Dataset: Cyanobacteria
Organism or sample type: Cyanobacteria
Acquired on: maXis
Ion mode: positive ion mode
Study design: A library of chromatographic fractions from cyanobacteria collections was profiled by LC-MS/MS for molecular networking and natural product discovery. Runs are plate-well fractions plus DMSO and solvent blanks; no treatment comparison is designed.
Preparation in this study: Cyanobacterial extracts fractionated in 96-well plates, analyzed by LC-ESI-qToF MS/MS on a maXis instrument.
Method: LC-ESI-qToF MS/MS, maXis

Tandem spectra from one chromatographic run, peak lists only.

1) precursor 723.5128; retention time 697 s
over 50%: 469.274	495.291 | 15 to 50%: 101.046	127.034	158.983	211.221	283.268	285.242	329.178	361.223	362.929	470.277	471.286	496.291	587.975	643.770	657.956	685.437	719.814	720.510	720.828	721.469

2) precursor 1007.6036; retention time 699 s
over 50%: 939.600	940.601 | 15 to 50%: 941.605 | up to 15%: 146.117	226.949	250.102	294.936	357.002	362.936	383.246	421.298	430.916	465.259	488.787	659.362	660.356	723.373	878.330	937.607	938.851	942.612	961.583

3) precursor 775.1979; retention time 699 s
over 50%: 773.513 | 15 to 50%: 773.352	773.624 | up to 15%: 146.119	263.122	297.989	329.163	360.965	362.921	417.373	423.261	430.908	467.162	494.564	497.303	529.141	726.480	750.489	755.827	756.187	772.511	772.671

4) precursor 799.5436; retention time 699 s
over 50%: 226.951	495.291 | 15 to 50%: 115.039	215.182	283.187	340.276	365.262	391.382	427.275	481.230	523.324	566.886	634.859	662.431	700.433	718.019	769.556	770.456	774.838	775.505	776.185	797.728

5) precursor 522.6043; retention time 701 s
over 50%: 184.890	270.315 | 15 to 50%: 95.110	125.133	169.195	226.952	235.225	252.880	254.278	268.298	269.289	271.308	316.102	320.862	340.363	390.859	405.397	481.277	484.533	519.325	519.385	520.581

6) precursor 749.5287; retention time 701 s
over 50%: 709.380	711.379 | 15 to 50%: 495.294	710.382	712.378	749.519 | up to 15%: 653.332	693.346	746.846	747.499

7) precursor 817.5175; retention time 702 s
over 50%: 749.512 | 15 to 50%: 226.949	750.521 | up to 15%: 142.939	280.128	313.274	362.916	430.914	439.132	469.276	495.291	539.207	611.818	747.501	748.110	751.510	753.389	771.519	772.504	774.551	775.177	813.684

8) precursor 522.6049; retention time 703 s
over 50%: 522.597 | up to 15%: 184.890	216.918	226.088	252.868	262.255	270.316	277.175	304.765	312.325	318.932	388.848	489.303	489.391	489.827	499.362	504.476	519.327	519.359	519.812	520.479	520.581

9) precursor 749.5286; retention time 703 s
over 50%: 709.382	711.384	749.519 | 15 to 50%: 495.292	710.385	712.386 | up to 15%: 311.257	469.276	496.303	521.309	693.344	694.351	713.384	746.840	747.506	747.853

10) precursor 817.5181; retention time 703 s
over 50%: 749.514 | 15 to 50%: 495.282	750.518 | up to 15%: 226.955	299.079	439.266	455.307	469.279	470.277	496.324	521.315	548.117	675.400	686.379	751.522	752.526	771.483	772.498	775.200	813.678	814.976	815.670

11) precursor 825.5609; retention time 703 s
over 50%: 825.553 | 15 to 50%: 226.953	521.302	809.904	823.538	823.788	823.857	823.895 | up to 15%: 226.984	240.086	263.126	298.997	321.275	407.950	430.911	446.255	461.370	485.345	524.324	567.336	579.351	823.218

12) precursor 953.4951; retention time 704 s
over 50%: 749.516 | 15 to 50%: 750.522	751.525	907.472	908.476 | up to 15%: 226.953	264.179	267.200	270.977	273.173	317.161	410.285	430.925	509.263	526.550	561.316	771.485	881.556	889.412	951.640	951.914	953.486

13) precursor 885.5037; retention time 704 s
over 50%: 749.519 | 15 to 50%: 750.519 | up to 15%: 226.952	469.275	521.310	749.657	749.713	751.527	757.635

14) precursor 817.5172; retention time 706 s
over 50%: 749.519 | 15 to 50%: 750.523	751.523 | up to 15%: 469.278	470.283	521.308	752.525	771.496

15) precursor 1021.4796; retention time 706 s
over 50%: 749.517 | 15 to 50%: 226.947	750.516	975.460 | up to 15%: 469.269	470.276	497.318	509.273	522.614	543.324	561.309	563.308	750.388	751.516	752.519	771.502	772.501	791.561	887.487	904.454	976.456	977.451

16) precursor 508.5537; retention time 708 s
over 50%: 508.546 | up to 15%: 188.919	226.950	244.960	256.260	256.293	270.311	284.297	298.315	301.165	352.272	371.170	433.220	436.066	439.155	441.297	443.428	466.302	489.808	496.522	505.306	506.565

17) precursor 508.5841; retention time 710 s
over 50%: 508.578 | up to 15%: 135.116	175.948	200.091	254.293	256.264	257.301	270.319	282.317	284.296	341.356	368.808	371.162	439.185	440.144	441.293	447.785	464.518	465.503	467.360	491.435	505.472

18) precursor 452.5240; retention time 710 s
over 50%: 452.518 | up to 15%: 171.113	187.034	200.243	215.065	226.245	234.118	256.300	261.019	310.777	320.860	339.179	371.155	373.163	385.196	405.227	413.191	426.502	449.396	450.198	450.282	450.312

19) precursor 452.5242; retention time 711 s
over 50%: 142.939	226.959	228.001	231.249	256.293	259.021	284.915	316.969	370.982	371.151	371.822	383.106	385.177	408.459	408.994	410.441	414.284	449.189	449.438	450.253	450.299	450.734

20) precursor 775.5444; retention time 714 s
over 50%: 469.277	495.291	521.302 | 15 to 50%: 151.112	158.964	203.052	211.203	243.085	263.237	287.244	470.279	493.275	496.292	499.907	547.321	548.326	614.479	772.494	772.597	773.510	773.598	773.859

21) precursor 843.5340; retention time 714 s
over 50%: 775.529 | 15 to 50%: 226.949	776.534 | up to 15%: 159.038	228.959	283.271	362.279	392.295	469.274	495.291	496.278	548.302	568.891	706.418	774.422	777.539	778.609	797.527	798.513	800.386	840.654	841.696

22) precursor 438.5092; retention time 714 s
over 50%: 113.127	149.025	151.054	211.097	212.235	242.918	281.188	319.120	371.160

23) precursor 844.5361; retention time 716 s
over 50%: 775.531	776.532 | 15 to 50%: 226.951	777.533	841.681 | up to 15%: 212.148	234.112	340.153	493.307	495.289	497.310	499.409	505.722	613.476	773.527	795.225	797.514	798.518	803.835	839.542	842.679	844.532

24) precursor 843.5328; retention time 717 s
over 50%: 775.531 | 15 to 50%: 776.532 | up to 15%: 497.306	519.291	777.537	798.514

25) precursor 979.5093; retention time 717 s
over 50%: 775.532	776.536 | 15 to 50%: 226.951	497.305	777.536	843.517	933.488	934.484 | up to 15%: 259.081	293.113	301.213	323.197	498.302	519.292	538.304	547.334	561.312	775.642	778.551	797.519	798.515	977.638

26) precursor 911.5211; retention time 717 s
over 50%: 775.531 | 15 to 50%: 776.534 | up to 15%: 494.566	497.309	498.309	777.540	778.534

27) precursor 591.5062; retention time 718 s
over 50%: 313.272	335.257 | 15 to 50%: 149.130	261.218	336.263	573.486	574.488	589.394	589.447	591.504 | up to 15%: 121.103	147.112	150.155	185.898	216.135	275.266	282.317	314.278	317.265	331.298	554.865	589.517

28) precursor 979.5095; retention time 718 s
over 50%: 775.531 | 15 to 50%: 776.535	777.531	797.516	933.485 | up to 15%: 158.962	226.947	299.072	495.561	497.309	498.315	502.482	519.293	537.305	539.234	541.260	777.877	778.543	798.518	844.513	934.481	977.674

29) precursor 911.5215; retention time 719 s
over 50%: 775.532	776.535 | 15 to 50%: 777.535 | up to 15%: 497.310	498.307	519.286

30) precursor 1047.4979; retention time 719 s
over 50%: 775.530 | 15 to 50%: 776.534	777.545	1001.480 | up to 15%: 117.091	259.079	272.088	323.189	390.245	444.406	520.283	537.301	559.287	570.375	574.340	797.507	798.521	799.547	933.472	1002.500	1003.475	1045.822
